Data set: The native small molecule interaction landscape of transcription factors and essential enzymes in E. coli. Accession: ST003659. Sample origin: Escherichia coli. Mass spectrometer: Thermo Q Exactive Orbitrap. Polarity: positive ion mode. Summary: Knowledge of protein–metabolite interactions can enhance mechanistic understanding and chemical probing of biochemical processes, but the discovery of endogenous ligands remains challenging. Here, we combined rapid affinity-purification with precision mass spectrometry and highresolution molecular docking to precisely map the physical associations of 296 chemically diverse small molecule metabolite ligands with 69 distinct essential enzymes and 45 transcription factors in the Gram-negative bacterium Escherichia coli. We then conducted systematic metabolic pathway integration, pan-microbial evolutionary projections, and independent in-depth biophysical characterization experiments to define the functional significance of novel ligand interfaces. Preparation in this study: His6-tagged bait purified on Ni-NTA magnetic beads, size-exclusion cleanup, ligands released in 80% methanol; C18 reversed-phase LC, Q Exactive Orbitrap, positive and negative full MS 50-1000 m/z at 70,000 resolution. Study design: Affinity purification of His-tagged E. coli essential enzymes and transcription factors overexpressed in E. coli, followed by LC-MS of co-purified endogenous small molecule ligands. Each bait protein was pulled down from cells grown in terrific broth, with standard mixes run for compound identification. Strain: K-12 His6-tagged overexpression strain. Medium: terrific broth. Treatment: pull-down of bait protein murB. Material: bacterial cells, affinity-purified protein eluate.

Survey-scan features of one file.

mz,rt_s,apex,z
1132.761,503,3.1e6,-
1176.787,503,2.4e6,1
1148.755,503,2.0e6,1
1220.813,503,1.6e6,-
1192.782,503,1.4e6,1
1236.808,503,1.0e6,1
1264.840,503,1.0e6,-
1265.863,503,9.3e5,1
824.578,503,9.1e5,-
118.157,503,8.7e5,-
1280.833,503,7.7e5,1
1308.865,503,7.1e5,-
1309.887,503,6.0e5,1
1324.859,503,5.6e5,1
1353.915,503,4.8e5,-
840.574,503,3.6e5,-
1441.970,503,2.7e5,-
186.221,503,1.3e5,-
1000.682,504,5.6e6,1
956.656,504,5.6e6,1
1044.709,504,5.4e6,1
912.630,504,4.2e6,1
1016.677,504,2.7e6,1
972.650,504,2.6e6,1
1060.703,504,2.6e6,1
1104.729,504,2.4e6,1
868.604,504,2.3e6,1
928.625,504,2.1e6,1
884.598,504,9.4e5,1
1178.820,504,7.8e5,1
1134.796,504,7.2e5,-
1222.849,504,7.0e5,-
938.675,506,7.0e5,-
982.701,506,3.6e5,-
998.696,506,1.8e5,-
894.649,507,1.5e6,1
910.644,507,7.7e5,1
1058.724,507,7.2e5,-
1014.698,507,7.1e5,-
1102.749,507,5.7e5,-
1146.776,507,5.0e5,-
1074.718,507,4.7e5,1
954.670,507,4.2e5,1
882.618,507,3.8e5,-
1190.802,507,3.1e5,-
1206.797,507,2.1e5,-
850.623,508,3.2e6,1
866.618,508,1.7e6,1
970.672,508,6.3e5,-
1030.694,508,5.7e5,1
1191.836,508,5.3e5,-
926.646,508,4.3e5,1
1162.770,508,4.3e5,-
986.667,508,4.2e5,-
1118.744,508,3.8e5,1
1235.852,508,3.3e5,-
1148.811,508,2.8e5,-
898.613,508,1.6e5,-
806.597,509,5.7e6,1
822.591,509,3.5e6,1
792.581,509,2.8e5,-
118.083,509,2.2e5,-
762.571,510,1.1e7,1
778.565,510,6.7e6,1
118.088,510,1.4e6,-
704.529,510,1.2e6,1
683.432,510,7.4e5,-
748.555,510,7.1e5,-
718.545,511,1.4e7,1
674.519,511,1.3e7,1
734.539,511,8.5e6,1
690.513,511,7.6e6,1
660.503,511,1.4e6,1
118.155,511,9.4e5,-
639.406,511,7.4e5,1
235.330,511,5.8e5,-
223.254,511,5.6e5,-
646.487,513,5.9e6,1
616.477,513,1.0e6,1
487.392,513,3.7e5,-
532.421,513,2.2e5,-
630.492,514,8.9e6,1
602.461,514,3.1e6,1
586.466,514,3.0e6,1
558.435,514,1.7e6,-
572.451,514,1.0e6,-
551.354,514,7.9e5,-
595.380,514,6.3e5,-
503.387,514,5.9e5,-
172.132,514,2.6e5,-
301.215,515,7.6e5,-
235.336,515,7.5e5,-
507.328,515,5.3e5,-
166.086,515,2.2e5,-
523.302,516,4.1e5,-
518.406,516,1.7e5,-
118.156,517,1.8e6,-
567.328,517,6.6e5,-
298.346,517,5.2e5,-
269.185,517,3.7e5,-
118.020,517,3.1e5,-
121.130,517,2.4e5,-
463.302,517,2.2e5,-
517.319,517,1.6e5,-
792.581,518,4.6e5,-
450.320,518,2.4e5,-
249.253,518,2.1e5,-
776.586,520,5.3e5,-
118.149,520,3.1e5,-
118.088,521,1.9e6,-
333.204,521,3.9e5,-
805.604,521,2.6e5,-
285.289,522,7.8e5,-
688.534,522,7.5e5,1
1377.092,522,2.4e5,-
118.157,523,1.6e6,-
317.210,523,7.4e5,-
781.569,523,2.7e5,-
748.555,524,4.8e5,-
118.225,524,2.8e5,-
732.560,525,8.0e5,1
164.143,525,4.1e5,-
118.092,525,3.7e5,-
118.161,525,3.7e5,-
763.594,525,2.1e5,-
238.245,527,6.0e5,-
924.735,527,5.3e5,-
644.508,527,4.1e5,-
808.623,527,3.2e5,-
118.157,530,2.0e6,-
925.738,530,2.7e5,-
503.387,531,6.1e5,-
792.628,531,3.3e5,-
240.222,531,2.5e5,-
738.424,532,1.5e7,1
754.419,532,1.3e7,1
807.620,532,7.3e5,-
487.392,532,2.7e5,-
118.088,533,1.9e6,-
166.086,535,3.7e5,-
235.144,537,1.1e6,-
235.336,537,1.0e6,-
791.625,537,4.7e5,-
140.104,538,1.2e6,-
118.096,538,4.0e5,-
194.117,540,3.1e5,-
518.311,542,2.1e5,-
118.155,543,1.2e6,-
235.330,543,7.9e5,-
632.526,545,2.9e5,-
118.225,547,2.6e5,-
504.390,549,3.0e5,-
278.251,550,3.1e5,-
156.078,551,1.6e6,-
118.090,553,8.7e5,-
405.277,553,3.4e5,-
471.398,553,3.4e5,-
238.246,554,6.7e5,-
117.986,555,3.5e5,-
140.104,557,2.8e6,-
156.078,557,2.3e6,-
235.145,557,8.3e5,-
235.141,558,1.4e6,-
118.259,559,3.5e5,-
118.087,560,1.3e6,-
307.258,562,2.3e5,-
118.021,565,2.2e5,-
121.130,565,1.8e5,-
173.164,566,2.5e5,-
518.311,568,1.9e5,-
301.214,569,2.6e5,-
563.434,569,1.9e5,-
235.330,572,6.8e5,-
560.452,573,2.1e5,-
118.157,576,1.8e6,-
807.619,576,2.7e5,-
249.253,577,2.5e5,-
140.104,580,3.2e6,-
156.078,580,3.0e6,-
257.218,580,9.7e5,-
501.406,580,7.4e5,-
173.164,580,2.1e5,-
118.151,581,2.7e5,-
164.143,582,2.1e5,-
313.320,584,1.3e6,1
307.258,584,2.8e5,-
121.130,584,2.4e5,-
